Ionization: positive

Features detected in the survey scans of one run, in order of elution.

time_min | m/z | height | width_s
0.08 | 155.008 | 3.1e1 | 13
0.10 | 112.972 | 5.1e0 | 3
0.11 | 139.962 | 1.7e1 | 5
0.12 | 143.967 | 2.1e1 | 8
0.14 | 163.946 | 6.1e0 | 7
0.14 | 145.940 | 2.1e1 | 4
0.14 | 241.902 | 9.1e0 | 4
0.15 | 135.950 | 1.1e1 | 3
0.16 | 142.974 | 1.9e1 | 6
0.19 | 107.076 | 6.1e0 | 8
0.19 | 138.983 | 4.1e0 | 5
0.19 | 102.954 | 4.1e0 | 5
0.22 | 144.974 | 4.1e0 | 3
0.24 | 135.956 | 1.6e1 | 4
0.24 | 160.996 | 1.1e1 | 7
0.24 | 111.033 | 5.1e0 | 3
0.25 | 100.934 | 6.5e0 | 3
0.27 | 151.954 | 1.0e1 | 4
0.30 | 140.996 | 5.7e0 | 3
0.30 | 111.985 | 5.1e0 | 5
0.30 | 101.971 | 4.1e0 | 4
0.30 | 107.074 | 5.1e0 | 2
0.31 | 117.944 | 1.2e1 | 4
0.32 | 143.963 | 2.2e1 | 9
0.34 | 128.963 | 1.8e1 | 3
0.35 | 102.096 | 2.2e1 | 11
0.35 | 135.950 | 1.7e1 | 15
0.36 | 186.968 | 1.5e1 | 5
0.36 | 118.949 | 1.2e1 | 5
0.36 | 107.958 | 7.1e0 | 6
0.37 | 100.933 | 5.1e0 | 4
0.38 | 185.994 | 1.4e1 | 4
0.41 | 155.005 | 2.4e1 | 5
0.41 | 453.817 | 4.1e0 | 5
0.43 | 158.971 | 3.6e1 | 4
0.43 | 159.969 | 4.6e0 | 7
0.44 | 155.010 | 2.9e1 | 10
0.44 | 114.975 | 8.1e0 | 8
0.46 | 143.965 | 2.4e1 | 8
0.46 | 105.964 | 4.1e0 | 6
0.48 | 107.075 | 8.1e0 | 8
0.49 | 130.972 | 2.7e1 | 13
0.49 | 107.956 | 6.2e0 | 4
0.50 | 149.961 | 9.1e0 | 3
0.50 | 130.017 | 5.1e0 | 2
0.53 | 139.975 | 1.8e1 | 3
0.56 | 159.985 | 5.1e0 | 3
0.57 | 158.967 | 4.1e1 | 8
0.57 | 130.974 | 2.5e1 | 6
0.58 | 156.014 | 5.1e0 | 4
0.63 | 158.969 | 4.1e1 | 5
0.63 | 128.959 | 1.9e1 | 6
0.64 | 155.011 | 2.7e1 | 4
0.64 | 117.937 | 1.7e1 | 5
0.64 | 185.991 | 1.5e1 | 12
0.64 | 118.946 | 8.1e0 | 3
0.64 | 107.959 | 6.1e0 | 4
0.64 | 107.071 | 5.1e0 | 3
0.64 | 121.130 | 4.1e0 | 10
0.67 | 102.095 | 1.7e1 | 5
0.70 | 445.847 | 3.1e1 | 3
0.70 | 133.005 | 2.9e1 | 5
0.70 | 724.881 | 1.1e1 | 4
0.71 | 244.877 | 4.1e1 | 4
0.71 | 498.917 | 3.3e1 | 3
0.71 | 152.042 | 3.1e1 | 3
0.71 | 611.898 | 3.1e1 | 3
0.71 | 583.906 | 2.5e1 | 2
0.71 | 615.867 | 2.2e1 | 3
0.71 | 265.940 | 2.0e1 | 4
0.71 | 185.969 | 1.6e1 | 3
0.71 | 682.852 | 1.6e1 | 4
0.71 | 727.880 | 1.6e1 | 2
0.72 | 612.911 | 4.3e1 | 3
0.72 | 256.950 | 4.2e1 | 4
0.72 | 442.885 | 4.1e1 | 3
0.72 | 610.902 | 3.8e1 | 3
0.72 | 105.008 | 3.8e1 | 4
0.72 | 285.908 | 3.6e1 | 3
0.72 | 497.920 | 2.8e1 | 3
0.72 | 297.951 | 2.8e1 | 3
0.72 | 110.269 | 2.4e1 | 3
0.72 | 203.933 | 1.6e1 | 3
0.72 | 656.852 | 1.3e1 | 3
0.73 | 756.848 | 2.9e1 | 3
0.73 | 117.951 | 2.7e1 | 4
0.74 | 100.029 | 4.3e1 | 4
0.74 | 483.857 | 2.6e1 | 3
0.74 | 153.041 | 1.9e1 | 4
0.85 | 223.986 | 3.4e1 | 3
0.85 | 176.897 | 2.8e1 | 5
0.86 | 252.983 | 4.2e1 | 3
0.90 | 513.129 | 2.3e1 | 2
0.90 | 166.923 | 2.9e1 | 3
0.91 | 129.065 | 2.8e1 | 3
0.94 | 112.056 | 3.9e1 | 2
0.94 | 432.179 | 3.9e1 | 3
0.94 | 696.234 | 3.8e1 | 3
0.94 | 367.117 | 2.8e1 | 5
0.94 | 115.045 | 2.5e1 | 4
0.94 | 351.087 | 2.3e1 | 3
0.95 | 485.133 | 1.7e1 | 4
0.95 | 106.054 | 1.3e1 | 7
0.96 | 448.177 | 4.1e1 | 4
0.96 | 175.116 | 2.6e1 | 3
0.96 | 644.182 | 1.5e1 | 3
0.96 | 276.008 | 3.4e1 | 5
0.96 | 837.145 | 3.4e1 | 4
0.96 | 836.137 | 2.9e1 | 5
0.96 | 363.009 | 1.8e1 | 3
0.97 | 219.035 | 2.1e1 | 4
0.98 | 537.097 | 2.1e1 | 5
0.99 | 210.946 | 3.8e1 | 7
0.99 | 455.020 | 3.2e1 | 4
0.99 | 499.126 | 2.6e1 | 7
0.99 | 463.079 | 2.0e1 | 6
1.01 | 501.032 | 2.7e1 | 5
1.01 | 205.956 | 1.0e1 | 4
1.02 | 261.054 | 3.1e1 | 6
1.02 | 738.172 | 2.4e1 | 4
1.02 | 397.066 | 1.9e1 | 4
1.02 | 486.037 | 1.6e1 | 7
1.02 | 102.094 | 1.6e1 | 4
1.03 | 476.165 | 2.0e1 | 2
1.03 | 565.076 | 1.4e1 | 4
1.03 | 102.062 | 1.3e1 | 5
1.04 | 531.077 | 2.4e1 | 6
1.04 | 837.136 | 2.2e1 | 4
1.04 | 368.013 | 1.7e1 | 4
1.04 | 335.069 | 1.5e1 | 3
1.04 | 116.082 | 7.3e0 | 4
1.06 | 134.053 | 2.0e1 | 2
1.07 | 495.027 | 2.5e1 | 4
1.07 | 299.009 | 7.1e0 | 3
1.08 | 205.964 | 2.4e1 | 6
1.09 | 531.070 | 1.9e1 | 8
1.09 | 143.038 | 1.2e1 | 4
1.10 | 261.063 | 1.3e1 | 4
1.10 | 177.960 | 1.2e1 | 2
1.11 | 543.142 | 2.5e1 | 6
1.12 | 210.950 | 1.4e1 | 3
1.12 | 393.996 | 1.3e1 | 5
1.13 | 433.022 | 1.1e1 | 4
1.13 | 306.014 | 1.1e1 | 4
1.14 | 186.978 | 5.1e0 | 5
1.15 | 111.046 | 6.2e0 | 9
1.16 | 113.972 | 1.7e1 | 9
1.16 | 189.959 | 7.1e0 | 6
1.18 | 105.114 | 6.1e0 | 5
1.18 | 276.127 | 2.8e1 | 8
1.18 | 113.030 | 6.5e0 | 3
1.19 | 158.963 | 9.1e0 | 7
1.20 | 127.046 | 1.2e1 | 6
1.20 | 155.010 | 1.0e1 | 7
1.20 | 114.975 | 5.1e0 | 4
1.21 | 116.042 | 7.1e0 | 5
1.23 | 365.113 | 2.5e1 | 4
1.23 | 275.998 | 2.1e1 | 4
1.24 | 115.048 | 1.4e1 | 5
1.24 | 128.040 | 5.6e0 | 3
1.25 | 186.964 | 5.6e0 | 6
1.27 | 174.090 | 1.7e1 | 5
1.27 | 114.969 | 6.1e0 | 5
1.28 | 152.061 | 3.1e1 | 5
1.28 | 276.005 | 2.0e1 | 9
1.28 | 133.069 | 6.1e0 | 4
1.28 | 501.042 | 5.1e0 | 4
1.29 | 460.206 | 3.4e1 | 3
1.29 | 264.027 | 1.1e1 | 6
1.29 | 101.029 | 1.6e1 | 3
1.31 | 136.066 | 3.3e1 | 4
1.31 | 130.091 | 2.5e1 | 2
1.31 | 145.059 | 5.1e0 | 4
1.32 | 365.108 | 2.4e1 | 5
1.32 | 158.972 | 1.4e1 | 4
1.32 | 113.028 | 8.6e0 | 6
1.32 | 156.027 | 5.1e0 | 3
1.33 | 161.099 | 4.1e1 | 3
1.33 | 152.055 | 1.1e1 | 3
1.33 | 423.991 | 8.5e0 | 3
1.33 | 135.954 | 6.1e0 | 5
1.34 | 143.043 | 1.4e1 | 4
1.34 | 186.000 | 6.1e0 | 5
1.34 | 125.037 | 5.1e0 | 4
1.36 | 277.039 | 3.0e1 | 9
1.37 | 127.046 | 1.0e1 | 4
1.37 | 117.939 | 6.0e0 | 5
1.38 | 113.970 | 2.6e1 | 9
1.38 | 158.967 | 1.8e1 | 5
1.38 | 189.047 | 1.0e1 | 4
1.38 | 322.086 | 6.1e0 | 3
1.40 | 115.043 | 1.2e1 | 5
1.40 | 495.040 | 4.1e0 | 5
1.40 | 143.965 | 9.1e0 | 4
1.40 | 118.086 | 8.1e0 | 2
1.40 | 290.133 | 7.1e0 | 3
1.41 | 141.967 | 4.4e1 | 8
1.41 | 152.062 | 1.2e1 | 3
1.41 | 131.936 | 5.9e0 | 8
1.41 | 202.962 | 5.1e0 | 5
1.42 | 134.045 | 1.4e1 | 3
1.42 | 308.097 | 1.2e1 | 8
1.43 | 104.060 | 3.1e1 | 4
1.43 | 419.979 | 2.0e1 | 5
1.43 | 191.027 | 1.0e1 | 6
1.43 | 151.062 | 1.0e1 | 5
1.43 | 147.079 | 9.1e0 | 5
1.45 | 128.956 | 1.5e1 | 14
1.45 | 408.001 | 9.1e0 | 4
1.45 | 468.003 | 4.1e0 | 4
1.45 | 453.999 | 1.7e1 | 5
1.45 | 155.008 | 1.7e1 | 5
1.45 | 102.097 | 1.5e1 | 7
1.47 | 256.143 | 1.1e1 | 5
1.49 | 263.963 | 3.5e1 | 8
1.49 | 405.986 | 2.6e1 | 4
1.50 | 143.040 | 4.1e1 | 3
1.50 | 148.066 | 2.1e1 | 7
1.50 | 437.001 | 1.1e1 | 5
1.50 | 115.048 | 6.9e0 | 5
1.51 | 113.030 | 3.5e1 | 5
1.51 | 222.068 | 2.8e1 | 4
1.51 | 232.003 | 6.1e0 | 5
1.51 | 106.052 | 4.1e0 | 4
1.51 | 158.970 | 1.9e1 | 3
1.51 | 442.976 | 1.3e1 | 3
1.51 | 189.048 | 1.0e1 | 6
1.51 | 427.038 | 7.1e0 | 6
1.52 | 125.028 | 2.3e1 | 9
1.52 | 140.007 | 1.0e1 | 3
1.52 | 475.936 | 7.1e0 | 3
1.53 | 144.037 | 5.1e0 | 4
1.53 | 297.087 | 4.9e0 | 5
1.54 | 347.994 | 1.1e1 | 3
1.55 | 147.036 | 4.3e1 | 7
1.55 | 215.028 | 4.0e1 | 6
1.55 | 189.127 | 1.3e1 | 5
1.55 | 364.077 | 1.0e1 | 6
1.56 | 335.956 | 3.2e1 | 4
1.56 | 409.031 | 2.7e1 | 3
1.56 | 289.984 | 1.3e1 | 3
1.56 | 299.938 | 9.1e0 | 6
1.56 | 130.057 | 2.5e1 | 4
1.56 | 186.967 | 4.6e0 | 3
1.57 | 287.987 | 3.0e1 | 3
1.57 | 381.095 | 2.9e1 | 5
1.57 | 143.964 | 1.4e1 | 4
1.57 | 391.989 | 1.3e1 | 4
1.57 | 113.024 | 8.1e0 | 4
1.59 | 381.085 | 3.1e1 | 5
1.59 | 113.971 | 2.8e1 | 8
1.60 | 229.162 | 2.5e1 | 7
1.61 | 116.067 | 4.1e0 | 7
1.61 | 229.166 | 3.0e1 | 5
1.62 | 155.010 | 2.0e1 | 9
1.62 | 117.935 | 5.1e0 | 5
1.62 | 135.942 | 4.1e0 | 3
1.64 | 130.973 | 1.4e1 | 4
1.64 | 202.969 | 7.1e0 | 4
1.64 | 332.143 | 6.1e0 | 6
1.64 | 123.045 | 4.1e0 | 3
1.65 | 139.969 | 6.1e0 | 4
1.65 | 145.959 | 5.1e0 | 3
1.66 | 130.055 | 4.0e1 | 8
1.67 | 158.966 | 2.4e1 | 8
1.67 | 293.988 | 4.1e0 | 3
1.67 | 337.102 | 3.6e1 | 5
1.69 | 130.978 | 1.6e1 | 4
1.69 | 186.957 | 1.1e1 | 4
1.69 | 145.935 | 8.1e0 | 4
1.70 | 127.043 | 9.1e0 | 6
1.70 | 117.941 | 8.3e0 | 3
1.71 | 337.096 | 3.5e1 | 9
1.71 | 114.981 | 7.7e0 | 4
1.72 | 256.134 | 1.8e1 | 6
1.72 | 186.971 | 1.4e1 | 7
1.72 | 142.963 | 6.1e0 | 5
1.73 | 307.092 | 2.2e1 | 8
1.74 | 117.935 | 7.9e0 | 3
1.74 | 118.954 | 6.1e0 | 3
1.75 | 204.981 | 5.1e0 | 3
1.76 | 143.969 | 1.2e1 | 11
1.76 | 152.076 | 7.1e0 | 4
1.76 | 182.986 | 5.1e0 | 4
1.77 | 160.114 | 1.2e1 | 4
1.77 | 101.030 | 8.1e0 | 3
1.78 | 116.079 | 5.1e0 | 6
1.78 | 524.220 | 1.3e1 | 3
1.78 | 186.960 | 6.1e0 | 5
1.79 | 697.091 | 1.0e1 | 4
1.80 | 323.094 | 3.1e1 | 6
1.80 | 104.110 | 9.2e0 | 10
1.80 | 107.076 | 6.1e0 | 10
1.80 | 615.168 | 4.1e0 | 3
1.81 | 130.055 | 3.9e1 | 6
1.83 | 388.976 | 7.1e0 | 3
1.84 | 158.968 | 2.2e1 | 5
1.84 | 115.041 | 4.1e0 | 3
1.85 | 205.044 | 2.6e1 | 3
1.85 | 128.961 | 1.6e1 | 3
1.85 | 114.982 | 5.9e0 | 4
1.88 | 119.055 | 4.4e1 | 5
1.88 | 308.583 | 1.9e1 | 5
1.88 | 115.967 | 8.1e0 | 4
1.89 | 667.096 | 1.8e1 | 4
1.89 | 535.210 | 7.1e0 | 4
1.89 | 114.979 | 4.1e0 | 7
1.89 | 241.163 | 4.4e1 | 8
1.89 | 213.987 | 3.4e1 | 3
1.89 | 217.127 | 7.1e0 | 3
1.89 | 189.050 | 5.1e0 | 6
1.90 | 290.987 | 4.1e1 | 4
1.90 | 189.964 | 3.3e1 | 4
1.90 | 219.144 | 3.2e1 | 4
1.90 | 159.039 | 1.2e1 | 6
1.90 | 218.969 | 8.1e0 | 3
1.91 | 102.097 | 1.7e1 | 10
1.91 | 358.986 | 1.2e1 | 4
1.94 | 155.010 | 2.0e1 | 3
1.94 | 130.974 | 1.7e1 | 6
1.94 | 104.118 | 6.1e0 | 2
1.94 | 111.025 | 6.1e0 | 5
1.94 | 102.061 | 5.1e0 | 5
1.94 | 185.956 | 8.1e0 | 5
1.95 | 462.261 | 1.4e1 | 4
1.95 | 129.042 | 4.1e0 | 5
1.98 | 148.074 | 5.1e0 | 5
1.99 | 121.069 | 2.9e1 | 4
2.00 | 229.159 | 4.1e1 | 5
2.00 | 649.232 | 1.6e1 | 3
2.00 | 153.081 | 6.9e0 | 4
2.00 | 139.965 | 6.1e0 | 6
2.02 | 702.138 | 1.4e1 | 3
2.02 | 111.027 | 1.1e1 | 6
2.02 | 115.048 | 4.1e0 | 3
2.03 | 128.954 | 1.7e1 | 5
2.04 | 114.974 | 8.1e0 | 7
2.05 | 122.029 | 4.1e0 | 5
2.05 | 158.971 | 2.3e1 | 3
2.05 | 288.216 | 1.7e1 | 5
2.06 | 284.113 | 3.7e1 | 4
2.06 | 144.998 | 4.1e0 | 4
2.07 | 143.975 | 1.0e1 | 4
2.08 | 166.091 | 6.1e0 | 5
2.09 | 169.022 | 6.1e0 | 7
2.10 | 155.011 | 2.4e1 | 9
2.10 | 130.970 | 2.3e1 | 6
2.10 | 136.073 | 1.2e1 | 4
2.11 | 261.155 | 3.7e1 | 3
2.13 | 201.013 | 7.1e0 | 5
2.14 | 322.092 | 8.1e0 | 4
2.16 | 185.994 | 9.1e0 | 6
2.16 | 137.065 | 4.1e0 | 4
2.16 | 100.021 | 4.1e0 | 5
2.17 | 123.051 | 1.8e1 | 4
2.17 | 241.155 | 1.4e1 | 6
2.17 | 464.233 | 7.1e0 | 4
2.17 | 171.990 | 6.1e0 | 4
2.19 | 128.957 | 3.2e1 | 16
2.19 | 111.022 | 1.2e1 | 3
2.19 | 114.979 | 7.5e0 | 7
2.20 | 140.959 | 6.3e0 | 5
2.22 | 144.971 | 6.1e0 | 3
2.22 | 104.116 | 5.1e0 | 3
2.24 | 150.064 | 1.5e1 | 4
2.24 | 201.023 | 1.1e1 | 8
2.24 | 114.971 | 1.0e1 | 6
2.25 | 574.142 | 9.1e0 | 3
2.27 | 306.047 | 3.8e1 | 4
2.27 | 145.054 | 9.5e0 | 4
2.27 | 220.043 | 6.7e0 | 4
2.27 | 128.035 | 4.6e0 | 10
2.27 | 351.116 | 1.9e1 | 3
2.28 | 121.035 | 6.1e0 | 4
2.29 | 268.122 | 1.1e1 | 4
2.29 | 193.103 | 8.1e0 | 2
2.29 | 245.013 | 4.7e0 | 3
2.30 | 111.021 | 1.2e1 | 6
2.31 | 538.139 | 3.4e1 | 3
2.31 | 186.962 | 1.3e1 | 6
2.31 | 209.093 | 5.1e0 | 4
2.32 | 403.045 | 1.0e1 | 4
2.32 | 107.078 | 7.4e0 | 4
2.32 | 117.937 | 4.1e0 | 4
2.33 | 189.134 | 3.5e1 | 3
2.33 | 155.009 | 3.1e1 | 7
2.33 | 132.109 | 7.1e0 | 2
2.35 | 186.970 | 1.9e1 | 3
2.36 | 155.005 | 2.9e1 | 4
2.36 | 179.057 | 1.8e1 | 4
2.36 | 120.084 | 9.5e0 | 7
2.36 | 102.017 | 5.5e0 | 5
2.37 | 111.025 | 1.4e1 | 5
2.38 | 143.967 | 7.1e0 | 5
2.38 | 112.022 | 6.2e0 | 5
2.38 | 356.031 | 6.1e0 | 5
2.38 | 156.974 | 5.1e0 | 6
2.39 | 217.162 | 2.5e1 | 3
2.39 | 100.513 | 8.1e0 | 5
2.39 | 245.004 | 7.1e0 | 4
